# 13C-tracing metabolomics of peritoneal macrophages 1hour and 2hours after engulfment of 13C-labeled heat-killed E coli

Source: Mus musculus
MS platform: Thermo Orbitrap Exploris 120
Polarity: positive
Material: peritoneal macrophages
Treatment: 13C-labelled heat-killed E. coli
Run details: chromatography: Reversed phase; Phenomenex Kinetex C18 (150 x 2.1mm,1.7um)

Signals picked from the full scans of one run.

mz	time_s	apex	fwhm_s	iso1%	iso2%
422.384	195	1.3e5	2	-	-
613.181	195	1.1e5	12	-	-
782.571	195	8.6e5	9	54	-
792.554	195	2.8e5	7	51	-
427.339	195	2.0e5	2	24	-
557.413	195	2.0e5	2	55	-
559.891	195	1.1e5	2	58	-
562.369	195	8.1e4	2	-	-
647.459	195	7.0e4	5	-	-
767.578	195	6.9e4	8	-	-
353.230	195	6.7e4	16	-	-
818.570	195	6.4e4	5	-	-
86.729	195	6.0e4	8	-	-
693.455	195	6.3e4	2	-	-
789.561	196	6.2e4	11	-	-
808.587	196	3.2e5	7	-	-
768.588	196	2.6e5	9	-	-
535.400	196	2.5e5	2	56	-
830.568	196	2.3e5	11	51	-
457.221	196	1.8e5	2	17	-
856.585	196	1.4e5	7	-	-
742.573	196	1.1e5	9	48	-
383.313	196	6.7e4	3	-	-
378.358	196	5.1e4	2	-	-
540.356	196	5.1e4	2	-	-
537.878	197	1.2e5	2	57	-
175.098	197	1.3e5	3	-	-
202.109	197	1.1e5	4	-	-
284.295	197	1.0e5	2	-	-
513.387	197	2.3e5	2	67	-
515.865	197	1.4e5	2	61	-
524.372	197	5.6e4	7	-	-
491.374	199	2.1e5	2	55	-
493.852	199	1.4e5	2	48	-
310.310	199	5.8e4	2	-	-
501.247	199	1.4e5	3	-	-
112.520	199	8.3e4	6	-	-
202.109	200	1.4e5	4	-	-
200.093	200	1.0e5	9	-	-
469.361	200	1.4e5	2	45	-
140.068	200	2.0e5	21	-	-
519.139	200	1.2e5	5	-	-
471.839	200	1.0e5	2	59	-
385.178	200	8.2e4	7	-	-
541.121	200	4.2e5	6	-	-
110.522	201	5.6e4	2	-	-
545.274	201	1.5e5	2	32	-
543.117	201	1.1e5	5	32	-
539.163	201	8.2e5	6	31	8
542.121	201	1.7e5	6	-	-
670.611	201	9.0e4	15	47	-
675.423	201	8.6e4	3	48	-
670.468	201	1.5e5	4	44	-
427.267	201	6.6e4	26	-	-
564.197	201	6.6e4	4	46	-
90.977	202	8.0e5	14	-	-
520.140	202	5.6e4	6	-	-
589.300	203	8.0e4	3	-	-
97.076	203	7.1e5	4	6	-
208.156	204	1.5e5	5	-	-
235.167	204	8.3e4	8	-	-
744.583	205	7.1e4	2	-	-
216.125	205	7.1e4	5	-	-
243.136	205	5.1e4	12	-	-
112.520	205	8.2e4	4	-	-
280.097	205	6.3e4	16	-	-
261.182	205	5.4e4	9	-	-
200.093	206	9.5e4	3	-	-
441.355	207	4.4e5	2	24	-
507.366	207	5.3e4	4	-	-
776.233	207	2.8e5	3	64	50
284.295	207	5.6e4	2	-	-
205.145	207	5.4e4	21	-	-
781.188	207	1.1e5	3	55	-
656.531	208	7.2e4	2	-	-
779.231	208	7.1e4	4	-	-
783.186	208	5.1e4	4	55	-
226.951	208	1.1e6	11	-	-
142.098	208	1.2e5	8	-	-
609.416	208	6.9e4	5	-	-
612.505	209	5.6e4	3	-	-
509.364	209	5.7e4	5	-	-
155.129	210	3.1e5	12	-	-
115.050	210	1.6e5	11	-	-
139.098	210	1.2e5	3	-	-
165.113	210	5.4e5	14	-	-
149.082	210	3.6e5	13	-	-
136.087	210	3.6e5	13	-	-
179.129	210	2.5e5	13	-	-
194.140	210	2.4e5	17	-	-
180.124	210	1.9e5	14	-	-
129.066	210	1.9e5	8	-	-
98.072	210	1.7e5	7	-	-
170.092	210	1.0e5	7	-	-
154.097	210	9.7e4	13	-	-
156.077	210	7.2e4	8	-	-
178.134	210	5.6e4	18	-	-
221.151	210	7.9e4	4	-	-
764.523	211	1.5e5	14	43	-
112.520	211	9.8e4	11	-	-
576.466	211	5.1e4	6	-	-
226.951	212	1.1e6	5	-	-
531.408	212	4.0e5	6	-	-
684.203	212	3.5e5	16	-	-
554.393	212	2.4e5	8	16	-
686.201	212	1.4e5	16	-	-
125.107	212	1.5e5	7	-	-
154.134	212	1.5e5	12	-	-
196.156	212	1.2e5	5	-	-
142.134	212	1.1e5	8	-	-
553.390	213	7.1e5	8	-	-
532.411	213	1.7e5	5	-	-
70.065	213	1.1e5	3	-	-
687.201	213	6.3e4	13	-	-
130.134	213	5.7e4	4	-	-
407.847	213	5.4e4	16	-	-
685.204	213	2.3e5	16	-	-
167.129	213	5.2e5	9	9	-
177.113	213	3.6e5	4	-	-
178.109	213	2.8e5	5	-	-
175.098	213	2.8e5	2	-	-
169.145	213	2.5e5	5	-	-
150.103	213	2.3e5	9	-	-
181.145	213	2.0e5	9	-	-
200.093	213	1.5e5	7	-	-
191.129	213	1.3e5	9	-	-
233.151	213	1.3e5	5	-	-
164.118	213	1.2e5	4	-	-
231.135	213	1.2e5	5	-	-
220.156	213	1.2e5	11	-	-
166.134	213	1.2e5	5	-	-
193.145	213	1.0e5	8	-	-
218.140	213	9.5e4	5	-	-
193.108	213	9.2e4	1	-	-
216.124	213	8.7e4	4	-	-
210.171	213	8.7e4	2	-	-
164.101	213	7.5e4	7	-	-
232.156	213	7.3e4	2	-	-
162.103	213	7.1e4	8	-	-
183.124	213	6.7e4	9	-	-
249.182	213	6.4e4	14	-	-
214.108	213	6.1e4	4	-	-
168.113	213	5.8e4	21	-	-
230.140	213	5.4e4	17	-	-
186.077	213	5.2e4	4	-	-
237.182	213	5.0e4	8	-	-
169.108	215	2.1e5	1	-	-
391.284	215	6.0e4	2	-	-
129.102	215	5.9e4	2	-	-
87.092	215	9.1e5	8	-	-
153.114	215	8.4e5	9	-	-
151.098	215	5.7e5	17	-	-
140.118	215	2.7e5	8	-	-
152.118	215	2.5e5	12	-	-
113.108	215	2.4e5	8	-	-
114.103	215	2.2e5	5	-	-
101.108	215	1.8e5	1	-	-
144.113	215	5.9e4	7	-	-
168.150	215	5.2e4	7	-	-
156.113	215	5.1e4	13	-	-
158.092	215	5.1e4	11	-	-
163.098	215	8.2e5	14	-	-
123.079	215	7.6e5	2	-	-
101.035	215	5.8e5	4	-	-
122.071	215	5.2e5	11	-	-
179.093	215	3.0e5	10	-	-
125.090	215	2.1e5	2	-	-
190.109	215	2.1e5	14	-	-
202.109	215	1.9e5	10	-	-
167.093	215	1.8e5	6	-	-
96.068	215	1.5e5	2	-	-
164.043	215	1.2e5	4	-	-
166.097	215	1.2e5	4	-	-
148.087	215	1.2e5	9	-	-
160.074	215	1.1e5	2	-	-
121.064	215	1.1e5	4	-	-
152.082	215	9.7e4	16	-	-
176.106	215	9.2e4	8	-	-
189.113	215	9.2e4	5	-	-
135.079	215	8.7e4	4	-	-
134.071	215	8.0e4	8	-	-
209.103	215	7.4e4	3	-	-
100.059	215	7.1e4	4	-	-
147.067	215	6.9e4	12	-	-
174.090	215	6.0e4	6	-	-
173.082	215	6.0e4	4	-	-
243.136	215	5.8e4	2	-	-
124.051	215	5.7e4	11	-	-
159.067	215	5.2e4	13	-	-
161.082	215	3.6e5	14	-	-
192.124	215	3.3e5	14	-	-
206.140	215	2.0e5	14	-	-
204.124	215	1.8e5	14	-	-
176.093	215	1.5e5	4	-	-
188.093	215	1.2e5	14	-	-
219.135	215	1.1e5	3	-	-
229.120	215	7.9e4	5	-	-
165.077	215	7.8e4	8	-	-
247.167	215	7.8e4	5	-	-
245.151	215	7.4e4	2	-	-
208.119	215	6.2e4	7	-	-
182.140	215	6.0e4	8	-	-
174.077	215	5.4e4	12	-	-
215.104	215	5.3e4	6	-	-
203.104	215	5.1e4	12	-	-
217.120	216	1.8e5	2	-	-
431.384	216	1.5e5	5	-	-
234.171	216	6.1e4	6	-	-
828.552	216	9.6e5	4	46	-
768.588	216	2.1e5	4	-	-
788.557	216	1.0e5	3	-	-
559.289	216	9.7e4	2	-	-
856.584	216	9.4e4	3	50	-
814.573	216	6.1e4	3	-	-
794.604	216	5.6e4	5	-	-
423.252	216	5.5e4	2	-	-
86.729	216	5.2e4	4	-	-
742.573	216	9.5e4	5	36	-
301.075	216	7.4e4	13	-	-
72.081	217	8.4e4	4	-	-
70.065	217	1.1e5	2	-	-
115.087	217	1.0e5	2	-	-
139.123	217	5.7e4	5	-	-
127.123	217	5.5e4	2	-	-
429.373	217	3.3e5	6	-	-
123.092	217	5.6e4	23	-	-
128.118	217	1.1e6	2	6	-
126.103	217	1.1e6	2	5	-
110.071	217	1.1e6	2	6	-
97.076	217	1.0e6	2	4	-
87.092	217	1.0e6	2	-	-
112.087	217	8.1e5	2	4	-
101.071	217	7.3e5	2	-	-
111.092	217	6.9e5	2	5	5
430.381	217	4.3e5	6	-	-
138.103	217	3.5e5	2	-	-
99.092	217	2.9e5	2	-	-
131.082	217	2.1e5	2	-	-
109.076	217	1.7e5	19	-	-
120.056	217	1.3e5	16	-	-
119.082	217	8.5e4	2	-	-
154.117	217	5.1e4	13	-	-
140.082	218	4.4e5	2	-	-
95.061	218	2.2e5	2	-	-
107.061	218	2.1e5	2	-	-
137.082	218	1.3e5	9	-	-
114.074	218	7.1e4	4	-	-
603.315	218	6.7e4	3	-	-
445.368	218	6.6e4	6	-	-
100.063	218	5.2e4	11	-	-
689.497	218	5.2e4	6	-	-
74.060	218	1.7e5	12	-	-
216.125	218	5.5e4	2	-	-
788.233	218	5.3e4	11	-	-
647.342	219	6.6e4	2	-	-
523.379	219	5.1e4	8	-	-
706.497	219	6.3e4	5	53	-
101.035	220	4.0e5	1	-	-
115.050	220	1.7e5	1	-	-
149.023	220	1.1e5	2	-	-
158.964	220	1.1e6	3	-	-
803.543	220	1.5e5	2	-	-
454.293	220	1.2e5	2	-	-
79.029	220	6.2e4	19	-	-
429.240	220	6.7e4	4	-	-
663.454	221	1.1e6	4	49	12
75.609	221	8.5e4	4	-	-
750.542	221	7.4e4	6	-	-
551.411	221	6.9e4	6	-	-
763.606	221	8.0e5	2	44	13
783.575	221	5.0e5	3	-	-
425.215	221	3.0e5	28	25	-
388.342	221	2.8e5	2	28	-
473.318	221	2.6e5	2	31	-
434.324	221	2.1e5	2	-	-
495.300	221	2.0e5	2	-	-
368.425	221	1.1e5	5	40	-
548.728	221	6.2e4	2	-	-
326.877	222	3.3e5	4	-	-
131.082	222	1.9e5	4	-	-
416.373	222	1.5e5	2	-	-
490.345	222	1.1e5	2	-	-
316.848	222	1.1e5	5	-	-
886.560	222	1.0e5	3	50	-
518.376	222	9.6e4	2	38	-
394.864	222	8.1e4	3	-	-
105.043	222	7.5e4	2	-	-
764.576	222	7.3e4	2	-	-
461.285	222	6.0e4	2	-	-
770.569	222	5.2e4	3	-	-
294.939	222	1.2e6	3	5	-
116.144	222	9.3e5	2	8	-
162.907	222	3.1e5	6	-	-
841.499	222	2.5e5	3	50	20
184.889	222	2.3e5	3	-	-
320.864	222	1.8e5	3	-	-
530.839	222	1.8e5	3	-	-
141.102	222	1.7e5	6	-	-
462.852	222	1.6e5	3	-	-
107.967	222	1.3e5	2	-	-
793.527	222	1.2e5	4	59	-
243.942	222	1.2e5	3	-	-
118.123	222	1.1e5	2	-	-
456.839	222	9.9e4	2	-	-
378.822	222	8.8e4	2	-	-
520.810	222	8.5e4	3	-	-
452.823	222	8.3e4	3	-	-
598.827	222	8.1e4	2	-	-
242.848	222	8.1e4	3	-	-
792.609	222	8.0e4	2	-	-
298.882	222	7.8e4	3	-	-
446.810	222	6.5e4	2	-	-
592.813	222	5.9e4	1	-	-
471.105	222	5.9e4	3	-	-
892.519	222	5.5e4	5	-	-
721.508	222	5.1e4	3	-	-
362.926	222	1.2e6	3	7	-
430.914	222	1.0e6	3	8	-
708.512	222	8.1e5	3	47	12
731.492	222	6.2e5	3	51	12
498.901	222	5.7e5	3	-	-
420.885	222	5.3e5	2	-	-
352.898	222	5.3e5	3	-	-
488.873	222	3.7e5	2	-	-
566.889	222	3.5e5	2	-	-
121.966	222	3.4e5	2	-	-
284.910	222	3.1e5	3	-	-
136.112	222	3.1e5	9	-	-
229.137	222	2.7e5	2	-	-
556.860	222	2.3e5	2	-	-
80.948	222	2.1e5	4	-	-
634.876	222	2.1e5	2	-	-
252.876	222	2.1e5	4	-	-
194.118	222	2.1e5	2	-	-
422.882	222	1.8e5	3	-	-
410.856	222	1.7e5	2	-	-
624.848	222	1.7e5	2	-	-
354.895	222	1.6e5	3	-	-
123.964	222	1.6e5	2	-	-
388.851	222	1.5e5	2	-	-
174.128	222	1.4e5	28	-	-
100.112	222	1.3e5	90	-	-
89.116	222	1.3e5	2	-	-
103.956	222	1.2e5	3	-	-
490.869	222	1.2e5	2	-	-
692.835	222	1.2e5	2	-	-
286.907	222	1.1e5	3	-	-
702.864	222	1.0e5	2	-	-
541.356	222	1.0e5	2	-	-
726.463	222	9.9e4	4	-	-
546.831	222	9.6e4	2	-	-
344.866	222	8.8e4	2	-	-
82.945	222	8.7e4	2	-	-
524.826	222	8.5e4	2	-	-
310.835	222	8.3e4	2	-	-
167.118	222	7.8e4	2	-	-
274.881	222	7.3e4	2	-	-
192.138	222	7.2e4	4	-	-
760.822	222	6.8e4	2	-	-
310.913	222	6.5e4	2	-	-
626.844	222	6.4e4	2	-	-
514.797	222	6.3e4	2	-	-
496.303	222	5.8e4	2	-	-
379.917	222	5.6e4	2	-	-
105.954	222	5.3e4	4	-	-
588.798	222	5.3e4	3	-	-
819.517	222	5.2e4	3	-	-
469.329	222	5.1e4	2	-	-
176.143	223	7.6e5	5	13	-
218.920	223	4.7e5	4	-	-
164.143	223	2.5e5	4	-	-
788.521	223	2.3e5	3	-	-
409.272	223	2.2e5	2	-	-
242.925	223	2.1e5	2	-	-
836.544	223	2.0e5	4	51	-
736.544	223	1.6e5	2	50	-
478.844	223	1.6e5	2	-	-
223.180	223	1.6e5	2	-	-
202.159	223	1.4e5	2	-	-
412.853	223	1.3e5	2	-	-
178.159	223	1.3e5	4	-	-
206.894	223	1.2e5	2	-	-
863.482	223	1.2e5	3	-	-
342.869	223	1.1e5	2	-	-
810.504	223	9.5e4	2	-	-
190.159	223	9.2e4	2	-	-
446.888	223	8.6e4	2	-	-
108.081	223	8.5e4	5	-	-
558.857	223	8.1e4	2	-	-
548.829	223	7.0e4	2	-	-
76.160	223	6.9e4	5	-	-
232.896	223	6.7e4	1	-	-
614.819	223	6.5e4	2	-	-
385.274	223	6.2e4	3	-	-
214.141	223	6.0e4	25	-	-
148.935	223	5.9e4	3	-	-
784.586	223	1.2e6	4	52	14
118.086	223	8.0e5	2	-	-
140.068	223	7.1e5	1	-	-
752.559	223	7.0e5	20	45	16
